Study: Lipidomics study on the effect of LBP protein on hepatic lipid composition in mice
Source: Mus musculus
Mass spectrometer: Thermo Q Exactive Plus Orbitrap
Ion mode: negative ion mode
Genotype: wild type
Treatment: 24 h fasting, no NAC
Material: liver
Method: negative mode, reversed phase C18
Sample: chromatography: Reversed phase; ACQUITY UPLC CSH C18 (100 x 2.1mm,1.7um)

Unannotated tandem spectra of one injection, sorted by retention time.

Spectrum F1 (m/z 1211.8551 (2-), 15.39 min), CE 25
strong (>30%): 279.233
medium (5-30%): 126.118 152.995 280.237 281.248 301.198 301.239 305.250 383.815 399.848 415.225 416.230 455.136 736.488 1157.008
weak (<5%): 168.137

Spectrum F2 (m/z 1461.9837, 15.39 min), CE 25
strong (>30%): 279.232 415.226
medium (5-30%): 78.958 81.096 111.912 152.995 168.069 292.026 709.469 778.434

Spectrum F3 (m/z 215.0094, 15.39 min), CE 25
strong (>30%): 215.009
weak (<5%): 214.960 215.048 215.057 215.128

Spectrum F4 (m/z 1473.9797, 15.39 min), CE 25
strong (>30%): 152.995 279.233 415.226 1473.978
medium (5-30%): 78.958 281.248 303.233 305.248 433.236 695.466 697.482 719.467 721.481
weak (<5%): 441.241

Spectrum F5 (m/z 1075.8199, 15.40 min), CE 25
strong (>30%): 211.158 279.234 301.217 480.923 795.578 1004.104 1075.821

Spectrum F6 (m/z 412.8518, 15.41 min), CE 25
strong (>30%): 81.086 92.563 98.583 231.450 240.733

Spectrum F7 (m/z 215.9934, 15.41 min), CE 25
strong (>30%): 215.993
weak (<5%): 144.008

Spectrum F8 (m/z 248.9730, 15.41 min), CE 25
strong (>30%): 248.973
weak (<5%): 249.021 249.035

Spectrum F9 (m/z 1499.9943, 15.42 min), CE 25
strong (>30%): 152.995 279.233 415.226
medium (5-30%): 78.958 280.235 281.248 301.213 305.248 433.233 697.478 719.456 721.479 745.479 1499.992
weak (<5%): 307.265 329.251 441.242 723.501

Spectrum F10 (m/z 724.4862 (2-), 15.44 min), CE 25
strong (>30%): 279.233 281.249
medium (5-30%): 152.995 280.236 415.226
weak (<5%): 282.252 417.241 724.488

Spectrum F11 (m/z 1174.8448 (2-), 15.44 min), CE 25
strong (>30%): 279.233 281.249
medium (5-30%): 152.995 280.237 282.251 415.226 416.228 417.242 724.489 724.991
weak (<5%): 725.491 1169.733

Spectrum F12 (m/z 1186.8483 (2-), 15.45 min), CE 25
strong (>30%): 279.233 281.249
medium (5-30%): 152.995 279.267 280.237 282.253 415.226 416.231 433.239 724.486 724.987
weak (<5%): 78.958 87.656 229.405 301.213 417.245 695.468 1174.844

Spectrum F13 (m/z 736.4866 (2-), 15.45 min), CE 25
strong (>30%): 279.233 305.248
medium (5-30%): 98.278 152.995 188.177 219.951 235.029 280.236 281.248 301.226 303.232 415.227 533.431 1299.714
weak (<5%): 87.903 96.985

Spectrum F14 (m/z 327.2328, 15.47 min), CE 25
strong (>30%): 283.242 301.205 327.228
medium (5-30%): 75.008 163.034 167.930 175.911

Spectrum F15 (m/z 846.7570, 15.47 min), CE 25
strong (>30%): 279.233 301.202 301.243
medium (5-30%): 78.094 160.899 393.408 786.661

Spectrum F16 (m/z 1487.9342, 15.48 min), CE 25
strong (>30%): 279.233 280.235
medium (5-30%): 152.995 207.043 226.127 281.248 301.207 301.241 334.954 357.396 363.109 485.553 647.524 1239.853

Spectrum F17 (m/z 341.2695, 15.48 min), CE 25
strong (>30%): 75.008 281.089 297.244 301.223
medium (5-30%): 86.922 95.905 134.945 239.041 283.265

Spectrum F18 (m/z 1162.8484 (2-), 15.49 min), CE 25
strong (>30%): 279.233 281.248
medium (5-30%): 152.995 280.236 282.252 415.226 416.230 417.241 724.488 724.988
weak (<5%): 725.488

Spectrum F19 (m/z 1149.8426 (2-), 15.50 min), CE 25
strong (>30%): 279.233 281.249
medium (5-30%): 87.663 110.949 152.995 253.218 271.392 280.235 282.252 301.203 301.247 415.227 416.231 711.487 711.992 712.483 724.983 725.493

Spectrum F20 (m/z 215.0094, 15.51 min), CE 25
strong (>30%): 215.009
weak (<5%): 214.960 215.048 215.057 215.128

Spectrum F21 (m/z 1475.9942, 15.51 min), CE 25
strong (>30%): 152.995 279.233 415.226
medium (5-30%): 78.958 305.249 307.264 433.236 695.466 723.497 1475.994
weak (<5%): 280.236 281.248 443.256 697.481 721.482

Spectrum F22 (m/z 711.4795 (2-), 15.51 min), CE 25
strong (>30%): 253.218 279.233 281.249
medium (5-30%): 152.995 255.232 280.237 282.252 301.230 389.211 415.225 711.480
weak (<5%): 254.222 416.226 580.366 1143.703

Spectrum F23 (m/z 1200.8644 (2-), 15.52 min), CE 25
strong (>30%): 279.233 307.264
medium (5-30%): 152.995 280.236 281.248 305.248 415.226 416.230 737.495 737.995
weak (<5%): 301.209 308.267 443.256 606.379 738.495

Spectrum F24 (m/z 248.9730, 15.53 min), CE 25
strong (>30%): 248.973
weak (<5%): 248.911 249.022 249.035 249.150

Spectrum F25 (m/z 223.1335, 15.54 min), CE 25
strong (>30%): 179.107 223.134
medium (5-30%): 85.893 154.158 161.884 162.893 181.123 190.886 197.060

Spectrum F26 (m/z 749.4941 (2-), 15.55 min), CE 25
strong (>30%): 279.233 281.247 301.205 301.246 305.249 415.227
medium (5-30%): 76.405 79.068 83.107 93.470 107.129 110.945 157.285 187.407 459.660 723.255 1114.018

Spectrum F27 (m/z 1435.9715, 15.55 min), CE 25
strong (>30%): 279.232 301.237 415.228 695.467 1435.965
medium (5-30%): 150.878

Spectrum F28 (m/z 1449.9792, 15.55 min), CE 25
strong (>30%): 152.995 279.233 415.226
medium (5-30%): 78.958 281.248 433.236 695.466 697.482 1449.980
weak (<5%): 280.236 417.241

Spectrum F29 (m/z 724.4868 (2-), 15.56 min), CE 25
strong (>30%): 279.233 281.248
medium (5-30%): 152.995 280.236 415.226
weak (<5%): 282.252 416.229 417.241 724.487

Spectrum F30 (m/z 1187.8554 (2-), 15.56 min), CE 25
strong (>30%): 279.233 281.248
medium (5-30%): 152.995 280.236 282.252 415.226 416.230 724.488 724.988 725.490
weak (<5%): 417.240 593.372 1169.742

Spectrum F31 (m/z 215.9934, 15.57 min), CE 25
strong (>30%): 215.994
weak (<5%): 144.008

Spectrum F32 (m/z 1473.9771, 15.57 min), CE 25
strong (>30%): 152.995 279.233 415.226 1473.974
medium (5-30%): 78.958 280.236 281.249 305.248 433.236 695.466 697.478 721.483
weak (<5%): 441.241 719.466 854.451 855.454 856.465 857.468

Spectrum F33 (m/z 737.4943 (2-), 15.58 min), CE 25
strong (>30%): 279.233
medium (5-30%): 152.995 280.236 281.249 305.248 307.264 415.226 737.491
weak (<5%): 306.253 308.267 416.227

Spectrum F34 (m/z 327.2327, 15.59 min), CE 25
strong (>30%): 283.243 301.221 327.229
medium (5-30%): 75.008 84.890 145.975 160.892 229.197 270.862

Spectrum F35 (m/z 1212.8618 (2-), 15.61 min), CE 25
strong (>30%): 279.233 281.248
medium (5-30%): 152.995 280.235 282.251 305.249 307.265 415.225 724.487 724.997 737.492 738.004
weak (<5%): 416.230 417.240

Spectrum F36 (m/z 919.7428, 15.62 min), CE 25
strong (>30%): 255.233 281.248
medium (5-30%): 255.262 279.234 301.212 325.219 741.610
weak (<5%): 78.013 135.086 281.213 344.043 633.159

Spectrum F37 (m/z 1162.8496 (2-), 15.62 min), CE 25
strong (>30%): 279.233 281.249
medium (5-30%): 83.728 87.982 110.946 152.995 171.386 230.653 236.748 280.236 282.251 369.546 415.226 416.229 724.984 725.489 772.300 2016.306

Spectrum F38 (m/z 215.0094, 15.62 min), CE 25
strong (>30%): 215.009
weak (<5%): 214.961 215.049 215.058 215.128

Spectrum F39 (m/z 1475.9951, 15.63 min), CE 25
strong (>30%): 152.995 279.233 415.225
medium (5-30%): 78.958 281.248 305.248 307.264 433.236 695.467 697.481 721.482 723.497 1475.995
weak (<5%): 280.236 417.239 441.242

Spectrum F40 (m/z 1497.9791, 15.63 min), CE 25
strong (>30%): 279.233 415.224 1497.979
medium (5-30%): 78.958 110.943 152.995 280.236 281.248 301.202 301.241 305.250 307.265 407.413 433.234 743.459 853.444 879.440 881.470

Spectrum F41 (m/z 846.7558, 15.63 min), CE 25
strong (>30%): 281.248
medium (5-30%): 119.976 212.219 301.214 323.687 325.141 635.151 786.663

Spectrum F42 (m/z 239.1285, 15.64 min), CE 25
strong (>30%): 195.138 223.028 239.129
medium (5-30%): 79.114 167.143 177.126

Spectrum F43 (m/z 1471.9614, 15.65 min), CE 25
strong (>30%): 279.233 415.225 1471.961
medium (5-30%): 78.958 152.995 281.249 853.442 855.457
weak (<5%): 280.236 301.231 417.241 433.239 719.460 1209.737

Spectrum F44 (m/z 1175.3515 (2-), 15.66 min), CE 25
strong (>30%): 279.233 281.248
medium (5-30%): 152.995 280.236 282.252 301.219 307.265 415.226 416.231 724.485 724.991 725.493
weak (<5%): 253.218 417.239 593.370 737.490

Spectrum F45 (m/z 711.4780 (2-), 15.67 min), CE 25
strong (>30%): 253.218 279.233 281.248
medium (5-30%): 152.995 241.153 280.236 389.210 392.634 415.227 417.238 422.635 637.918 711.477 913.952
weak (<5%): 81.167 113.493 126.223

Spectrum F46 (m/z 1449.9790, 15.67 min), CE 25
strong (>30%): 152.995 279.233 415.225
medium (5-30%): 78.958 280.236 281.248 433.236 695.466 697.481 1449.979
weak (<5%): 417.240 696.470

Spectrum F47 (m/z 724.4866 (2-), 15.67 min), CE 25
strong (>30%): 279.233 281.248
medium (5-30%): 152.995 280.236 415.226
weak (<5%): 282.252 416.227 417.241 724.486

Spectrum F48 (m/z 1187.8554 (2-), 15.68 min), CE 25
strong (>30%): 279.233 281.249 415.225
medium (5-30%): 152.995 280.236 301.217 416.230 417.238 724.483 724.983
weak (<5%): 282.251 305.250 307.264 433.237 724.628

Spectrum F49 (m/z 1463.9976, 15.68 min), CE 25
strong (>30%): 152.995 279.233 301.230 415.225
medium (5-30%): 78.958 295.264 433.234 695.469 711.500 1464.007

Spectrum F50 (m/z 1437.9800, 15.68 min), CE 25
strong (>30%): 152.995 267.234 279.232 415.227 1437.976
medium (5-30%): 78.958 106.052 281.249 301.203 301.243 403.227 433.240 683.466 685.479 697.482 1074.156 1172.620 1391.321

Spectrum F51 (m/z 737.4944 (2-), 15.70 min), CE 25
strong (>30%): 279.233
medium (5-30%): 152.995 280.236 281.248 305.248 307.264 415.227 737.495
weak (<5%): 416.228

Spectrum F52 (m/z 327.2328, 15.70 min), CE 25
strong (>30%): 283.244 301.204 301.246 327.229
medium (5-30%): 75.008 229.195 281.247

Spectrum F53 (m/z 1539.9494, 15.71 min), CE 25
strong (>30%): 83.281 87.662 98.280 110.951 139.596 139.961 229.254 229.649 279.232 376.454 561.156 644.697 858.281 1472.954

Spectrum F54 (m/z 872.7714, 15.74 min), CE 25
strong (>30%): 279.233
medium (5-30%): 78.204 194.638 215.405 608.429 656.851

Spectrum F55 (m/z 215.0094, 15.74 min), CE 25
strong (>30%): 215.009
weak (<5%): 214.960 215.128

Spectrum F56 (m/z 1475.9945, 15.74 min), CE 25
strong (>30%): 152.995 279.233 415.225 1475.992
medium (5-30%): 78.958 280.236 281.249 305.249 307.264 433.236 695.467 697.483 721.484 723.498
weak (<5%): 301.230 417.242

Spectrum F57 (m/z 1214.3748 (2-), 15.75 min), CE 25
strong (>30%): 279.233 281.248 415.227
medium (5-30%): 98.277 122.178 144.903 152.995 190.733 280.237 282.254 299.622 301.229 416.230 724.980 725.492 988.317 1169.747 1947.650

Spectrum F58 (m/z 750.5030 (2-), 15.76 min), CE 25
strong (>30%): 279.233 281.248 305.251
medium (5-30%): 75.385 79.967 98.266 245.632 307.265 343.106 365.466 392.714 415.228 704.687

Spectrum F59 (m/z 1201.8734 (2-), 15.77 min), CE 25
strong (>30%): 279.233 281.248
medium (5-30%): 152.995 280.236 282.252 301.238 307.265 415.225 416.230 417.242 725.500 725.994 1169.726
weak (<5%): 279.198 281.213 593.372 726.502 753.509

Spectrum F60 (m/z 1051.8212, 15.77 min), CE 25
strong (>30%): 255.234 279.234 301.211 375.326 795.575 1051.808
medium (5-30%): 457.845 517.516 533.351 667.981 745.935 884.329

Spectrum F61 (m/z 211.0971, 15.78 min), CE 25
strong (>30%): 167.106 167.143 178.858 211.097
medium (5-30%): 123.080 149.096 162.108 167.071 179.859

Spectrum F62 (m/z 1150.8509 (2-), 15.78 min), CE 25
strong (>30%): 279.232 281.249
medium (5-30%): 87.663 228.680 253.216 255.232 280.235 282.251 301.211 415.226 417.238 565.313 608.251 712.987 726.004 1814.241 1854.824 2029.884

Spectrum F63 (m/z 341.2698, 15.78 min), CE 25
strong (>30%): 75.008 227.101 239.043 281.088 283.264 297.243 301.235
medium (5-30%): 175.135 299.100

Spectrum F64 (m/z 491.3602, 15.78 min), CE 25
strong (>30%): 110.948 231.278 412.232 427.237

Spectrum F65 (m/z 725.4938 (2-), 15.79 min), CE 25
strong (>30%): 279.233 281.248
medium (5-30%): 152.995 280.236 282.252 415.226 417.241 725.495
weak (<5%): 416.229 593.373 1169.743

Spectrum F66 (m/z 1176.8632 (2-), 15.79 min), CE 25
strong (>30%): 279.233 281.248
medium (5-30%): 152.995 280.236 282.252 307.263 415.226 416.231 417.241 725.497 725.997 726.500
weak (<5%): 255.233 418.246 593.371 593.879 1169.752 1170.746

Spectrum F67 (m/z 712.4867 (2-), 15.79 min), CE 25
strong (>30%): 279.233 281.248
medium (5-30%): 152.995 253.217 255.233 280.236 282.250 389.210 391.227 415.226 417.242 712.489
weak (<5%): 256.235 580.359 581.368

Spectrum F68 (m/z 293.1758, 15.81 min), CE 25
strong (>30%): 221.154 236.105 293.178
medium (5-30%): 193.159 220.147 249.186

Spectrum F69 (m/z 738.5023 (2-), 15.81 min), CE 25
strong (>30%): 279.233 281.248 307.264 415.226
medium (5-30%): 152.995 280.237 282.252 301.212 303.233 308.267 309.280 417.242 738.504
weak (<5%): 255.233 305.249 416.229 443.256

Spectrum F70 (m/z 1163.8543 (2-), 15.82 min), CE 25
strong (>30%): 279.233 281.249
medium (5-30%): 152.995 253.217 255.233 280.236 282.251 301.235 307.264 415.226 416.229 417.242 712.993 725.498 725.996 738.494
weak (<5%): 712.482 2022.865

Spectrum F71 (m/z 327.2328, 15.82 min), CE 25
strong (>30%): 75.008 283.243 301.221
medium (5-30%): 168.066 211.136

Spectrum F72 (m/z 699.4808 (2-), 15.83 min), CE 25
strong (>30%): 255.233 279.233 281.249
medium (5-30%): 84.979 90.263 92.759 131.542 152.996 181.279 231.273 280.235 282.251 289.165 307.233 391.222 660.520

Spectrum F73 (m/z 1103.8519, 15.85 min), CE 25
strong (>30%): 279.234 301.209 403.355 823.611 1103.852
medium (5-30%): 291.246 803.267 966.065

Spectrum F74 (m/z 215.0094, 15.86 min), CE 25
strong (>30%): 215.009
weak (<5%): 214.961 214.970 215.059 215.128
